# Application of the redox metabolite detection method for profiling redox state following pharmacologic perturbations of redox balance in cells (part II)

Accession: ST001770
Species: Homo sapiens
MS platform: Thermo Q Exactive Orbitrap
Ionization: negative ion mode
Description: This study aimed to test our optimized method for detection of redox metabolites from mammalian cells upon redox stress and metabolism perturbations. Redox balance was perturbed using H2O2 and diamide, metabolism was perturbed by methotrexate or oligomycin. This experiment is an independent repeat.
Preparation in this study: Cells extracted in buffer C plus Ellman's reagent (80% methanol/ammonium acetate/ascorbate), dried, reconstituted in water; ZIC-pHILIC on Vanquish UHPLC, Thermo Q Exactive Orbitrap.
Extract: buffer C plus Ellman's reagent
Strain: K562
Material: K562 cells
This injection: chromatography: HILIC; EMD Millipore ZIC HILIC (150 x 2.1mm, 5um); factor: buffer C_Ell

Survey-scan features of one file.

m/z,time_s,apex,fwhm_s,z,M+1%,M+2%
375.038,594,4.4e5,11,1,16,-
226.084,594,4.1e5,9,1,15,-
481.040,594,4.0e5,14,-,-,-
123.999,594,3.9e5,24,-,-,-
260.071,594,3.5e5,12,-,-,-
354.073,594,2.5e5,11,-,-,-
315.097,594,2.2e5,7,-,-,-
108.004,594,1.9e5,34,-,-,-
161.009,594,1.9e5,24,-,-,-
154.996,594,1.7e5,11,-,-,-
214.084,594,1.6e5,13,-,-,-
353.054,594,1.3e5,10,-,-,-
160.008,594,1.3e5,11,-,-,-
708.107,594,1.3e5,11,-,-,-
179.046,594,1.3e5,13,-,-,-
374.042,594,1.1e5,14,-,-,-
95.980,594,1.1e5,9,-,-,-
175.087,594,1.1e5,9,-,-,-
118.051,594,1.0e5,50,-,-,-
256.237,594,1.0e5,6,-,-,-
443.105,594,9.7e4,11,-,-,-
487.127,594,9.0e4,11,-,-,-
530.104,594,8.8e4,10,-,-,-
239.140,594,8.7e4,5,-,-,-
508.055,594,8.1e4,11,-,-,-
250.145,594,8.0e4,6,-,-,-
502.754,594,7.7e4,9,-,-,-
406.010,594,7.3e4,6,-,-,-
333.019,594,6.2e4,9,-,-,-
337.079,595,7.3e4,10,-,-,-
272.054,596,9.7e5,11,1,9,-
368.056,596,7.8e5,20,1,22,1
675.073,596,7.3e5,9,1,26,9
503.085,596,5.1e5,11,1,7,-
137.041,596,4.6e5,11,-,-,-
130.087,596,3.5e5,101,-,-,-
80.965,596,3.3e5,21,-,-,-
154.012,596,3.0e5,11,-,-,-
153.990,596,2.0e5,11,-,-,-
134.035,596,1.9e5,11,-,-,-
105.997,596,1.8e5,11,-,-,-
199.991,596,1.7e5,21,-,-,-
116.072,596,1.7e5,41,-,-,-
304.047,596,1.5e5,11,-,-,-
308.063,596,1.5e5,11,-,-,-
393.049,596,1.5e5,12,-,-,-
330.045,596,1.4e5,7,-,-,-
287.050,596,1.4e5,5,-,-,-
203.050,596,1.3e5,13,-,-,-
125.766,596,1.3e5,13,-,-,-
436.082,596,1.2e5,14,-,-,-
164.072,596,1.1e5,9,-,-,-
697.055,596,1.1e5,7,-,-,-
143.035,596,1.1e5,9,-,-,-
252.022,596,1.1e5,6,-,-,-
157.087,596,9.1e4,54,-,-,-
394.053,596,7.7e4,9,-,-,-
320.063,596,7.0e4,11,-,-,-
525.037,597,7.0e5,13,1,24,7
381.045,597,9.4e4,15,-,-,-
75.009,598,6.1e5,15,-,-,-
363.034,598,4.4e5,11,1,13,-
343.021,598,3.4e5,10,-,-,-
229.012,598,2.8e5,12,-,-,-
306.986,598,1.3e5,16,-,-,-
193.024,598,1.2e5,17,-,-,-
177.092,598,9.7e4,50,-,-,-
304.085,598,9.3e4,6,-,-,-
151.994,598,9.2e4,32,-,-,-
189.004,598,7.9e4,22,-,-,-
113.036,598,7.7e4,13,-,-,-
169.099,598,7.3e4,52,-,-,-
253.002,598,6.9e4,6,-,-,-
448.006,598,6.7e4,11,-,-,-
335.062,598,6.2e4,6,-,-,-
96.978,598,6.0e4,9,-,-,-
110.991,598,6.0e4,41,-,-,-
303.012,598,5.8e4,16,-,-,-
435.079,600,6.3e5,14,-,-,-
129.092,601,2.3e5,184,-,-,-
447.992,601,1.4e5,10,-,-,-
466.003,601,1.2e5,7,-,-,-
503.105,601,1.1e5,6,-,-,-
502.024,601,1.1e5,20,-,-,-
164.057,601,1.0e5,22,-,-,-
251.052,601,9.7e4,6,-,-,-
473.081,601,7.5e4,11,-,-,-
224.024,601,5.8e4,6,-,-,-
319.031,601,5.7e4,15,-,-,-
446.034,603,4.8e5,12,1,19,9
337.056,603,3.4e5,12,-,-,-
382.043,603,2.1e5,7,-,-,-
341.110,603,1.1e5,11,-,-,-
275.041,603,9.7e4,11,-,-,-
569.128,603,7.7e4,7,-,-,-
290.968,603,5.9e4,16,-,-,-
250.973,603,5.9e4,5,-,-,-
714.095,605,6.8e5,11,1,25,11
346.056,605,3.5e5,22,-,-,-
386.063,605,3.1e5,14,1,31,-
259.023,605,3.1e5,11,-,-,-
429.059,605,2.7e5,13,1,10,-
637.061,605,1.9e5,11,-,-,-
122.025,605,1.5e5,19,-,-,-
166.015,605,1.2e5,17,-,-,-
274.057,605,8.8e4,16,-,-,-
185.155,605,8.6e4,45,-,-,-
170.996,605,7.7e4,17,-,-,-
415.077,605,7.6e4,15,-,-,-
241.218,605,7.1e4,10,-,-,-
159.030,605,6.7e4,24,-,-,-
626.116,605,6.2e4,11,-,-,-
449.071,606,1.5e5,10,-,-,-
698.140,606,1.2e5,7,1,24,-
403.054,606,6.4e4,6,-,-,-
232.011,607,7.9e5,11,1,7,-
632.103,607,7.6e5,7,1,14,5
88.040,607,7.5e5,34,-,-,-
323.029,607,5.1e5,12,1,13,-
120.981,607,5.0e5,11,-,-,-
393.095,607,4.8e5,12,1,9,-
289.995,607,4.1e5,7,-,-,-
130.062,607,3.5e5,11,-,-,-
443.048,607,3.1e5,10,-,-,-
604.132,607,3.0e5,10,1,15,-
274.105,607,2.6e5,11,1,11,-
313.045,607,2.4e5,11,-,-,-
211.026,607,2.1e5,11,-,-,-
654.085,607,1.7e5,7,-,-,-
815.171,607,1.1e5,9,-,-,-
261.038,607,8.7e4,7,-,-,-
501.032,607,7.5e4,7,-,-,-
282.039,607,6.9e4,10,-,-,-
102.970,607,6.7e4,9,-,-,-
265.986,607,6.1e4,6,-,-,-
597.098,607,5.6e4,6,-,-,-
298.070,608,3.6e5,11,-,-,-
313.129,608,1.0e5,11,-,-,-
247.976,608,8.0e4,12,-,-,-
112.052,609,9.4e5,19,-,-,-
817.115,609,2.1e5,11,-,-,-
755.081,609,1.6e5,13,-,-,-
232.946,609,1.5e5,16,-,-,-
377.034,609,9.5e4,13,2,50,-
288.006,609,7.8e4,10,-,-,-
171.066,609,7.5e4,37,-,-,-
154.015,609,7.3e4,13,-,-,-
113.036,609,6.2e4,15,-,-,-
644.025,609,6.1e4,17,-,-,-
151.521,609,5.9e4,13,-,-,-
465.066,610,5.6e4,15,-,-,-
380.027,611,5.1e5,9,-,-,-
112.988,611,2.6e5,9,-,-,-
839.100,611,2.2e5,13,-,-,-
248.957,611,1.9e5,7,-,-,-
84.009,611,1.8e5,171,-,-,-
186.953,611,1.5e5,15,-,-,-
494.048,611,1.3e5,12,-,-,-
591.064,611,1.3e5,7,-,-,-
789.145,611,1.1e5,15,-,-,-
322.045,611,1.1e5,12,-,-,-
98.025,611,1.0e5,60,-,-,-
341.005,611,9.7e4,11,-,-,-
484.075,611,8.8e4,10,-,-,-
563.071,611,8.4e4,11,-,-,-
243.099,611,8.4e4,13,-,-,-
111.020,611,8.4e4,19,-,-,-
203.068,611,8.4e4,11,-,-,-
193.035,611,7.3e4,15,-,-,-
96.977,611,6.2e4,17,-,-,-
127.051,611,5.9e4,24,-,-,-
246.968,612,7.7e4,13,-,-,-
447.942,613,2.1e5,6,-,-,-
202.072,613,1.7e5,13,-,-,-
443.035,613,1.3e5,7,-,-,-
335.018,613,1.1e5,11,-,-,-
402.009,613,9.7e4,9,-,-,-
118.005,613,9.0e4,50,-,-,-
673.056,613,8.9e4,12,1,26,-
197.995,613,8.8e4,22,-,-,-
163.062,613,8.8e4,56,-,-,-
343.008,613,7.2e4,10,-,-,-
149.097,613,6.2e4,26,-,-,-
187.098,613,6.0e4,39,-,-,-
564.965,615,8.3e4,9,-,-,-
377.014,616,5.8e5,11,1,10,-
628.060,616,4.9e5,13,1,19,7
258.039,616,4.2e5,11,-,-,-
80.965,616,2.4e5,30,-,-,-
297.883,616,1.9e5,23,-,-,-
508.988,616,1.2e5,6,-,-,-
398.956,616,1.2e5,7,-,-,-
155.000,616,9.8e4,9,-,-,-
381.033,616,8.7e4,13,-,-,-
212.003,616,7.7e4,35,-,-,-
152.036,616,6.3e4,43,-,-,-
260.024,618,3.6e5,13,1,15,-
425.039,618,1.6e5,10,-,-,-
382.551,618,1.5e5,15,-,-,-
399.011,618,1.2e5,11,-,-,-
263.097,618,8.8e4,22,-,-,-
190.973,618,7.8e4,13,-,-,-
218.031,618,7.3e4,15,-,-,-
125.024,618,6.6e4,20,-,-,-
383.001,619,6.6e4,10,-,-,-
295.886,620,2.4e5,30,-,-,-
95.980,620,8.2e4,45,-,-,-
74.994,620,6.0e4,22,-,-,-
820.087,620,5.9e4,13,-,-,-
253.050,621,5.5e5,11,1,9,-
425.004,622,2.0e5,16,-,-,-
155.000,622,9.4e4,33,-,-,-
321.000,622,7.7e4,12,-,-,-
135.045,622,7.4e4,32,-,-,-
100.012,622,6.0e4,24,-,-,-
228.028,622,5.8e4,21,-,-,-
127.999,622,5.7e4,17,-,-,-
443.014,624,1.0e5,10,1,23,-
171.041,624,7.7e4,17,-,-,-
233.078,624,7.3e4,20,-,-,-
380.048,624,6.9e4,13,-,-,-
229.083,624,6.8e4,13,-,-,-
374.087,624,6.7e4,14,-,-,-
358.994,624,6.0e4,10,-,-,-
421.040,625,9.3e5,12,1,12,29
419.069,625,7.2e5,16,1,14,5
85.030,626,7.8e5,26,-,-,-
239.017,626,3.9e5,12,1,5,-
152.981,626,3.8e5,15,-,-,-
439.050,626,3.2e5,13,1,13,39
347.041,626,2.5e5,13,1,17,-
231.028,626,2.3e5,10,-,-,-
130.999,626,1.6e5,24,-,-,-
281.028,626,1.5e5,12,1,14,-
105.038,626,1.2e5,11,-,-,-
191.029,626,1.0e5,11,-,-,-
112.012,626,8.7e4,20,-,-,-
295.071,626,8.4e4,11,-,-,-
251.018,626,7.9e4,12,-,-,-
166.996,626,7.4e4,9,-,-,-
405.030,628,2.8e5,12,-,-,-
343.029,628,2.0e5,12,1,27,-
421.025,628,8.0e4,9,-,-,-
91.022,629,9.8e5,35,-,-,-
228.997,629,1.7e5,10,-,-,-
511.963,629,1.3e5,13,1,17,-
213.002,629,1.1e5,15,-,-,-
361.039,629,1.0e5,12,-,-,-
504.010,629,8.7e4,14,1,20,-
299.038,629,5.9e4,11,-,-,-
140.012,631,5.1e5,13,-,-,-
437.035,631,2.1e5,11,1,13,14
399.043,631,9.3e4,9,1,22,-
197.978,631,8.1e4,20,-,-,-
166.044,631,7.1e4,41,-,-,-
147.037,631,7.0e4,9,-,-,-
144.111,631,6.2e4,43,-,-,-
209.020,631,5.8e4,11,-,-,-
272.940,631,5.8e4,3,-,-,-
409.044,632,8.3e5,5,1,15,5
310.979,632,1.6e5,7,1,31,-
424.042,632,1.4e5,7,-,-,-
248.979,632,1.2e5,5,-,-,-
230.968,632,8.9e4,4,-,-,-
260.089,632,6.5e4,23,-,-,-
266.088,632,5.9e4,13,-,-,-
266.989,632,5.8e4,4,-,-,-
425.039,633,5.7e5,4,1,9,-
407.028,633,5.4e5,7,1,14,-
391.033,633,4.7e5,8,1,16,-
427.055,633,3.9e5,5,1,14,-
408.048,633,2.5e5,5,-,-,-
303.049,633,2.4e5,10,1,8,-
239.035,633,2.3e5,11,-,-,-
406.032,633,1.8e5,7,-,-,-
336.888,633,1.8e5,5,-,-,-
423.023,633,1.7e5,6,-,-,-
453.994,633,1.6e5,8,-,-,-
446.948,633,1.2e5,7,-,-,-
408.956,633,1.2e5,4,-,-,-
520.965,633,1.2e5,4,-,-,-
390.037,633,1.1e5,9,-,-,-
326.974,633,1.0e5,7,-,-,-
348.972,633,9.8e4,5,-,-,-
440.999,633,9.4e4,12,-,-,-
426.057,633,9.1e4,5,-,-,-
399.011,633,6.7e4,7,-,-,-
237.989,633,6.6e4,8,-,-,-
459.032,633,6.6e4,7,-,-,-
595.950,634,6.0e4,17,-,-,-
554.825,634,5.7e4,5,-,-,-
105.019,635,6.4e5,20,-,-,-
307.008,635,5.4e5,25,-,-,-
246.975,635,4.6e5,12,-,-,-
532.843,635,3.5e5,17,-,-,-
247.967,635,2.7e5,11,-,-,-
96.966,635,2.1e5,11,-,-,-
489.994,635,2.0e5,21,1,18,-
264.161,635,1.2e5,48,-,-,-
96.965,635,1.1e5,11,-,-,-
223.029,635,1.0e5,13,-,-,-
308.005,635,1.0e5,9,-,-,-
424.966,635,9.3e4,7,-,-,-
154.981,635,8.4e4,9,-,-,-
409.960,635,8.2e4,7,-,-,-
201.052,635,8.0e4,11,-,-,-
245.007,635,8.0e4,9,-,-,-
489.042,635,6.3e4,7,-,-,-
116.983,635,6.1e4,24,-,-,-
630.821,636,1.8e5,16,-,-,-
475.990,636,1.6e5,17,-,-,-
526.824,636,1.6e5,16,-,-,-
448.912,636,6.6e4,8,-,-,-
412.871,637,2.9e5,13,-,-,-
280.036,637,2.0e5,19,-,-,-
436.829,637,1.6e5,15,-,-,-
103.004,637,1.4e5,15,-,-,-
185.112,637,1.4e5,54,-,-,-
624.804,637,1.4e5,14,-,-,-
405.983,637,1.3e5,9,-,-,-
573.968,637,1.2e5,13,-,-,-
322.045,637,1.2e5,11,-,-,-
241.012,637,1.1e5,11,-,-,-
219.062,637,9.5e4,13,-,-,-
632.785,637,9.5e4,12,-,-,-
428.858,637,8.2e4,10,-,-,-
380.946,637,6.9e4,10,-,-,-
316.870,637,6.4e4,11,-,-,-
397.891,637,6.0e4,9,-,-,-
693.930,637,5.9e4,11,-,-,-
643.961,637,5.7e4,7,-,-,-
390.901,639,7.9e5,15,-,-,-
610.803,639,4.0e5,12,-,-,-
343.949,640,6.1e5,11,1,9,-
174.947,640,4.1e5,22,-,-,-
178.940,640,3.8e5,19,-,-,-
198.918,640,3.4e5,22,-,-,-
510.861,640,3.3e5,14,-,-,-
118.952,640,2.8e5,13,-,-,-
398.887,640,1.9e5,15,-,-,-
308.058,640,1.4e5,17,-,-,-
250.972,640,1.2e5,11,-,-,-
586.856,640,1.1e5,10,-,-,-
136.950,640,8.9e4,11,-,-,-
103.999,640,8.6e4,48,-,-,-
302.968,640,8.5e4,4,-,-,-
247.976,640,8.2e4,13,-,-,-
698.910,640,7.7e4,12,1,35,-
136.962,640,7.5e4,13,-,-,-
154.015,640,7.5e4,30,-,-,-
298.858,640,6.7e4,7,-,-,-
223.002,640,6.3e4,4,-,-,-
116.035,640,6.0e4,9,-,-,-
519.205,640,5.7e4,20,-,-,-
319.038,642,3.6e5,13,1,15,-
488.878,642,3.1e5,13,-,-,-
534.805,642,2.6e5,14,-,-,-
294.928,642,1.9e5,18,-,-,-
96.960,642,1.8e5,11,-,-,-
476.959,642,1.7e5,16,-,-,-
478.923,642,1.6e5,12,-,-,-
176.928,642,1.6e5,9,-,-,-
514.825,642,1.3e5,12,-,-,-
246.073,642,1.3e5,15,-,-,-
654.767,642,1.0e5,9,-,-,-
296.895,642,9.7e4,16,-,-,-
96.995,642,8.0e4,9,-,-,-
330.871,642,7.0e4,15,-,-,-
473.082,642,6.9e4,15,-,-,-
92.022,642,6.0e4,43,-,-,-
135.019,644,5.7e5,15,-,-,-
194.937,644,2.6e5,19,-,-,-
80.965,644,2.3e5,17,-,-,-
502.952,644,1.4e5,15,1,27,5
378.982,644,1.2e5,17,-,-,-
393.013,644,9.8e4,4,-,-,-
238.977,644,9.6e4,10,-,-,-
276.980,644,8.6e4,13,-,-,-
652.803,644,7.9e4,11,-,-,-
552.956,644,6.8e4,9,-,-,-
646.786,644,6.1e4,16,-,-,-
629.138,644,5.9e4,6,-,-,-
349.023,645,3.0e5,11,1,4,-
319.012,645,1.9e5,10,1,15,-
133.009,646,4.5e5,11,-,-,-
179.047,646,3.0e5,9,-,-,-
230.991,646,1.4e5,13,-,-,-
314.994,646,1.4e5,12,-,-,-
304.992,646,1.3e5,12,-,-,-
428.847,646,1.0e5,6,-,-,-
297.153,646,1.0e5,13,-,-,-
608.838,646,9.5e4,15,-,-,-
414.887,646,9.0e4,16,-,-,-
330.880,646,8.0e4,18,-,-,-
348.026,646,7.9e4,9,-,-,-
133.055,646,7.7e4,11,-,-,-
254.698,646,6.6e4,6,-,-,-
332.031,646,6.0e4,6,-,-,-
434.865,647,2.8e5,18,-,-,-
274.026,647,2.5e5,9,-,-,-
